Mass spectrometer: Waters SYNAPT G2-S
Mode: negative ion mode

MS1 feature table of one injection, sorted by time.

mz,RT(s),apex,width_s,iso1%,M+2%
806.356,422,2.2e2,24,-,-
367.207,422,2.1e2,73,-,-
235.929,422,2.0e2,50,-,-
117.939,422,1.7e2,18,-,-
489.281,422,1.7e2,41,-,-
968.589,422,1.6e2,21,-,-
173.126,422,1.5e2,23,-,-
154.024,422,1.3e2,15,-,-
385.183,425,2.8e2,87,-,-
381.225,425,2.7e2,20,-,-
249.118,425,2.1e2,44,-,-
261.039,425,1.9e2,52,-,-
473.286,425,1.8e2,87,-,-
267.197,425,1.7e2,43,-,-
331.117,425,1.6e2,52,-,-
337.165,425,1.6e2,12,-,-
423.147,425,1.5e2,26,-,-
199.857,425,1.3e2,21,-,-
310.147,425,1.2e2,38,-,-
253.147,428,2.6e2,102,-,-
369.165,428,2.4e2,130,-,-
311.218,428,2.2e2,142,-,-
197.067,428,2.0e2,102,-,-
395.249,428,2.0e2,64,-,-
283.155,428,1.8e2,21,-,-
349.233,428,1.8e2,96,-,-
281.139,428,1.7e2,49,-,-
240.029,428,1.7e2,20,-,-
279.125,428,1.6e2,17,-,-
197.162,428,1.4e2,23,-,-
118.977,431,2.0e2,38,-,-
323.119,431,2.0e2,32,-,-
585.329,431,2.0e2,236,-,-
277.181,431,1.9e2,23,-,-
379.175,431,1.9e2,29,-,-
379.204,431,1.8e2,61,-,-
239.069,431,1.8e2,75,-,-
395.230,431,1.7e2,29,-,-
397.143,431,1.6e2,20,-,-
181.020,431,1.6e2,44,-,-
384.924,431,1.6e2,23,-,-
297.169,431,1.2e2,53,-,-
425.242,434,2.3e2,302,-,-
158.903,434,1.4e2,26,-,-
115.000,438,2.8e2,521,-,-
223.012,438,2.3e2,238,-,-
225.154,438,1.8e2,32,-,-
238.075,438,1.6e2,84,-,-
380.261,438,1.5e2,23,-,-
398.216,438,1.5e2,35,-,-
598.470,441,2.4e2,98,-,-
485.253,441,2.1e2,192,-,-
181.059,444,2.2e2,72,-,-
251.097,444,1.8e2,44,-,-
387.277,444,1.8e2,50,-,-
291.080,444,1.7e2,32,-,-
199.984,444,1.3e2,20,-,-
113.937,448,2.8e2,107,-,-
260.110,448,2.2e2,44,-,-
196.068,448,1.9e2,87,-,-
336.223,448,1.9e2,82,-,-
179.045,448,1.9e2,38,-,-
365.195,448,1.8e2,29,-,-
295.177,448,1.8e2,75,-,-
378.908,448,1.7e2,26,-,-
257.215,448,1.7e2,52,-,-
270.988,448,1.7e2,160,-,-
337.161,448,1.6e2,38,-,-
835.421,448,1.2e2,47,-,-
243.199,448,1.2e2,32,-,-
313.171,451,2.7e2,32,-,-
202.036,451,2.7e2,113,-,-
200.020,451,2.1e2,159,-,-
439.362,451,2.0e2,96,-,-
223.990,451,2.0e2,29,-,-
136.902,451,1.7e2,35,-,-
840.421,451,1.6e2,157,-,-
243.956,451,1.4e2,29,-,-
179.080,454,2.8e2,55,-,-
280.966,454,2.5e2,29,-,-
253.084,454,2.3e2,29,-,-
327.120,454,2.2e2,267,-,-
152.044,454,1.9e2,69,-,-
237.114,454,1.5e2,44,-,-
658.357,457,2.3e2,160,-,-
156.990,457,2.1e2,137,-,-
327.257,457,2.0e2,44,-,-
164.904,457,1.6e2,37,-,-
274.981,457,1.5e2,35,-,-
299.146,457,1.4e2,26,-,-
669.415,457,1.4e2,55,-,-
220.151,457,1.4e2,49,-,-
1018.575,457,1.2e2,23,-,-
199.032,460,2.8e2,130,-,-
152.988,460,2.4e2,148,-,-
286.144,460,2.3e2,58,-,-
159.903,460,2.2e2,107,-,-
257.042,460,2.0e2,20,-,-
287.186,460,1.9e2,44,-,-
285.133,460,1.4e2,41,-,-
85.016,460,1.2e2,35,-,-
323.212,460,1.2e2,23,-,-
151.050,463,2.1e2,81,-,-
339.172,463,2.0e2,26,-,-
659.358,463,1.8e2,171,-,-
217.116,463,1.7e2,93,-,-
196.991,463,1.6e2,61,-,-
951.599,463,1.5e2,17,-,-
243.182,463,1.4e2,64,-,-
292.983,463,1.2e2,35,-,-
367.166,463,1.1e2,29,-,-
377.076,467,2.1e2,58,-,-
554.232,467,2.0e2,180,-,-
129.986,467,2.0e2,203,-,-
251.168,467,1.5e2,93,-,-
499.342,467,1.5e2,29,-,-
237.081,467,1.4e2,26,-,-
144.992,470,2.0e2,20,-,-
178.986,470,1.6e2,46,-,-
306.080,470,1.6e2,46,-,-
162.029,470,1.6e2,52,-,-
588.443,470,1.3e2,20,-,-
210.083,470,1.1e2,23,-,-
385.186,473,2.8e2,67,-,-
640.411,473,2.2e2,55,-,-
514.296,473,2.0e2,189,-,-
599.345,473,1.8e2,93,-,-
315.192,473,1.5e2,37,-,-
443.284,476,1.9e2,35,-,-
453.377,476,1.9e2,105,-,-
354.139,476,1.8e2,34,-,-
277.181,476,1.8e2,20,-,-
552.471,476,1.6e2,32,-,-
565.290,476,1.4e2,21,-,-
379.173,476,1.3e2,29,-,-
576.121,479,2.8e2,128,-,-
283.190,479,2.6e2,302,-,-
258.052,479,2.1e2,35,-,-
461.139,479,1.8e2,286,-,-
429.138,479,1.7e2,38,-,-
344.129,483,2.8e2,256,-,-
410.157,483,1.6e2,35,-,-
240.031,483,1.6e2,29,-,-
146.996,483,1.5e2,26,-,-
244.988,483,1.1e2,26,-,-
131.003,486,2.5e2,194,-,-
411.227,486,1.9e2,29,-,-
383.135,486,1.8e2,52,-,-
86.999,486,1.5e2,49,-,-
194.994,486,1.5e2,23,-,-
395.304,486,1.4e2,26,-,-
181.018,489,2.1e2,73,-,-
354.196,489,2.0e2,21,-,-
380.149,489,2.0e2,49,-,-
377.151,489,1.8e2,78,-,-
295.154,489,1.8e2,81,-,-
129.029,489,1.5e2,15,-,-
189.065,489,1.2e2,37,-,-
239.072,492,2.5e2,41,-,-
440.171,492,2.1e2,189,-,-
229.956,492,2.0e2,159,-,-
167.116,492,1.9e2,61,-,-
117.930,492,1.6e2,23,-,-
411.206,492,1.6e2,29,-,-
474.267,492,1.5e2,32,-,-
437.182,492,1.5e2,14,-,-
176.968,492,1.5e2,35,-,-
397.146,492,1.4e2,32,-,-
255.126,492,1.3e2,38,-,-
197.033,492,1.2e2,14,-,-
282.252,496,2.2e2,136,-,-
505.332,496,1.9e2,64,-,-
835.418,496,1.9e2,26,-,-
322.209,496,1.8e2,58,-,-
499.340,496,1.8e2,63,-,-
639.444,496,1.7e2,90,-,-
299.147,496,1.6e2,23,-,-
311.220,496,1.6e2,20,-,-
337.232,496,1.5e2,110,-,-
251.098,496,1.4e2,47,-,-
354.141,499,2.2e2,119,-,-
942.567,499,2.1e2,90,-,-
395.235,499,2.0e2,125,-,-
161.903,499,1.8e2,40,-,-
331.116,499,1.7e2,38,-,-
182.016,499,1.5e2,52,-,-
469.140,499,1.4e2,53,-,-
742.447,499,1.3e2,34,-,-
449.273,499,1.2e2,15,-,-
134.058,502,2.4e2,58,-,-
290.140,502,2.0e2,38,-,-
669.415,502,1.6e2,32,-,-
327.259,502,1.3e2,20,-,-
338.119,502,1.3e2,32,-,-
193.095,505,2.6e2,134,-,-
1175.670,505,2.5e2,49,-,-
1017.573,505,2.0e2,96,-,-
593.126,505,1.8e2,69,-,-
260.110,505,1.8e2,122,-,-
197.027,505,1.8e2,38,-,-
118.977,505,1.8e2,29,-,-
289.085,505,1.8e2,40,-,-
196.907,505,1.5e2,34,-,-
342.195,508,2.3e2,96,-,-
171.074,508,2.3e2,116,-,-
287.149,508,1.9e2,113,-,-
378.908,508,1.7e2,47,-,-
280.966,508,1.6e2,52,-,-
467.265,508,1.6e2,26,-,-
253.084,508,1.5e2,40,-,-
533.357,508,1.4e2,41,-,-
411.335,508,1.4e2,24,-,-
384.149,511,2.7e2,264,-,-
313.104,511,2.5e2,18,-,-
313.172,511,2.5e2,40,-,-
223.138,511,2.1e2,35,-,-
443.284,511,2.0e2,50,-,-
142.990,511,2.0e2,183,-,-
473.289,511,2.0e2,44,-,-
315.248,511,1.9e2,23,-,-
485.196,511,1.8e2,26,-,-
527.288,511,1.6e2,49,-,-
355.203,511,1.4e2,32,-,-
613.358,514,2.7e2,96,-,-
1176.672,514,1.8e2,52,-,-
173.039,514,1.4e2,32,-,-
310.927,518,2.7e2,174,-,-
492.336,518,2.3e2,107,-,-
197.066,518,2.2e2,75,-,-
453.377,518,1.9e2,105,-,-
251.133,518,1.8e2,55,-,-
220.152,518,1.7e2,29,-,-
380.150,518,1.7e2,55,-,-
179.045,518,1.5e2,52,-,-
471.313,518,1.4e2,32,-,-
817.447,518,1.2e2,58,-,-
310.145,521,2.8e2,174,-,-
1031.488,521,2.4e2,137,-,-
967.589,521,2.1e2,17,-,-
164.903,521,2.0e2,17,-,-
240.030,521,1.9e2,41,-,-
401.110,521,1.8e2,84,-,-
395.234,521,1.8e2,46,-,-
298.244,521,1.2e2,52,-,-
738.431,521,1.2e2,29,-,-
491.319,525,2.8e2,151,-,-
350.118,525,2.2e2,87,-,-
401.113,525,1.5e2,40,-,-
379.205,525,1.5e2,35,-,-
379.167,525,1.5e2,32,-,-
385.156,525,1.3e2,26,-,-
258.059,528,2.3e2,43,-,-
251.168,528,2.3e2,46,-,-
806.352,528,2.0e2,29,-,-
154.024,528,1.9e2,38,-,-
835.420,528,1.7e2,35,-,-
299.183,528,1.6e2,32,-,-
377.147,528,1.4e2,29,-,-
261.039,531,2.2e2,55,-,-
84.951,531,2.2e2,180,-,-
93.046,531,1.9e2,87,-,-
324.990,531,1.4e2,15,-,-
235.929,531,1.3e2,46,-,-
737.435,534,2.7e2,29,-,-
197.971,534,2.3e2,18,-,-
395.241,534,2.1e2,15,-,-
283.154,534,1.8e2,64,-,-
410.164,534,1.4e2,26,-,-
331.119,534,1.2e2,29,-,-
267.159,537,2.2e2,151,-,-
409.181,537,2.2e2,29,-,-
217.116,537,1.8e2,29,-,-
447.125,537,1.6e2,32,-,-
1032.489,537,1.4e2,35,-,-
369.163,540,2.4e2,40,-,-
180.998,540,2.4e2,64,-,-
255.125,540,2.0e2,26,-,-
301.163,540,1.6e2,44,-,-
279.125,543,2.1e2,32,-,-
337.164,543,2.1e2,99,-,-
455.123,543,2.0e2,38,-,-
451.194,543,1.7e2,21,-,-
327.254,543,1.7e2,41,-,-
593.126,543,1.7e2,64,-,-
193.059,543,1.6e2,20,-,-
166.935,543,1.5e2,23,-,-
397.144,543,1.5e2,24,-,-
258.056,546,2.8e2,408,-,-
571.317,546,2.0e2,121,-,-
309.203,546,2.0e2,75,-,-
165.029,546,1.9e2,130,-,-
377.074,546,1.6e2,43,-,-
173.127,546,1.4e2,35,-,-
215.171,546,1.2e2,17,-,-
653.458,549,2.8e2,189,-,-
129.987,549,2.3e2,72,-,-
227.133,554,2.9e2,289,-,-
249.036,554,2.4e2,64,-,-
323.158,554,2.3e2,35,-,-
199.104,554,1.9e2,174,-,-
505.330,554,1.7e2,69,-,-
243.199,554,1.6e2,55,-,-
378.907,554,1.4e2,49,-,-
237.153,554,1.3e2,49,-,-
172.955,554,1.2e2,23,-,-
241.050,557,2.9e2,487,-,-
367.350,557,2.3e2,96,-,-
281.175,557,2.2e2,165,-,-
468.199,557,2.2e2,177,-,-
220.152,557,2.2e2,75,-,-
167.115,557,2.1e2,32,-,-
287.222,557,2.0e2,64,-,-
171.111,557,2.0e2,58,-,-
237.115,557,1.9e2,41,-,-
197.026,557,1.7e2,41,-,-
261.041,557,1.4e2,32,-,-
162.028,557,1.4e2,35,-,-
481.311,557,1.2e2,15,-,-
315.250,560,2.8e2,44,-,-
413.181,560,2.2e2,29,-,-
323.163,560,2.2e2,49,-,-
245.088,560,2.2e2,405,-,-
285.242,560,2.0e2,23,-,-
225.154,560,2.0e2,101,-,-
209.088,560,1.9e2,32,-,-
327.213,560,1.9e2,32,-,-
181.061,560,1.7e2,29,-,-
338.201,560,1.7e2,26,-,-
297.170,560,1.6e2,32,-,-
311.147,560,1.6e2,26,-,-
129.947,560,1.5e2,26,-,-
207.110,560,1.5e2,21,-,-
323.184,563,2.4e2,145,-,-
158.902,563,2.2e2,124,-,-
387.276,563,2.1e2,116,-,-
383.305,563,2.0e2,26,-,-
599.344,563,1.5e2,72,-,-
179.047,563,1.5e2,32,-,-
378.146,563,1.4e2,26,-,-
283.228,563,1.3e2,35,-,-
393.220,563,1.2e2,35,-,-
197.034,563,1.2e2,23,-,-
286.971,563,1.1e2,29,-,-
477.303,566,2.6e2,306,-,-
261.039,566,2.2e2,93,-,-
289.085,566,2.2e2,35,-,-
598.472,566,2.0e2,110,-,-
1065.553,566,2.0e2,38,-,-
471.313,566,2.0e2,34,-,-
283.117,566,1.6e2,38,-,-
405.179,566,1.2e2,46,-,-
805.357,569,2.6e2,23,66,-
202.036,569,2.5e2,90,-,-
293.138,569,1.9e2,177,-,-
323.120,569,1.8e2,37,-,-
168.039,569,1.8e2,180,-,-
354.195,569,1.8e2,21,-,-
410.149,572,2.6e2,145,-,-
485.255,572,2.0e2,23,-,-
571.466,572,1.9e2,84,-,-
118.978,572,1.8e2,47,-,-
329.191,572,1.6e2,26,-,-
173.039,572,1.6e2,18,-,-
510.287,572,1.4e2,14,-,-
950.602,575,2.8e2,32,-,-
295.175,575,2.4e2,134,-,-
655.380,575,2.2e2,35,-,-
411.334,575,2.2e2,29,-,-
181.018,575,2.1e2,110,-,-
517.363,575,2.1e2,84,-,-
967.592,575,2.1e2,46,-,-
514.298,575,2.0e2,113,-,-
295.187,575,1.5e2,23,-,-
290.145,575,1.4e2,26,-,-
223.067,575,1.3e2,23,-,-
219.108,578,2.6e2,221,-,-
384.153,578,2.2e2,26,-,-
440.171,578,2.1e2,189,-,-
153.983,578,2.1e2,84,-,-
240.030,578,1.9e2,46,-,-
479.352,578,1.8e2,101,-,-
280.966,578,1.4e2,23,-,-
328.180,583,2.3e2,245,-,-
415.307,583,2.1e2,23,-,-
182.018,583,1.9e2,46,-,-
383.135,583,1.7e2,81,-,-
451.195,583,1.4e2,35,-,-
367.206,586,1.8e2,29,-,-
199.104,586,1.7e2,29,-,-
1032.487,586,1.6e2,26,-,-
134.057,586,1.4e2,23,-,-
222.091,586,1.3e2,32,-,-
229.955,589,2.3e2,64,-,-
267.160,589,2.3e2,26,-,-
210.047,589,1.9e2,35,-,-
211.139,589,1.6e2,52,-,-
215.134,589,1.4e2,17,-,-
299.095,589,1.4e2,32,-,-
290.061,589,1.3e2,26,-,-
270.989,589,1.3e2,29,-,-
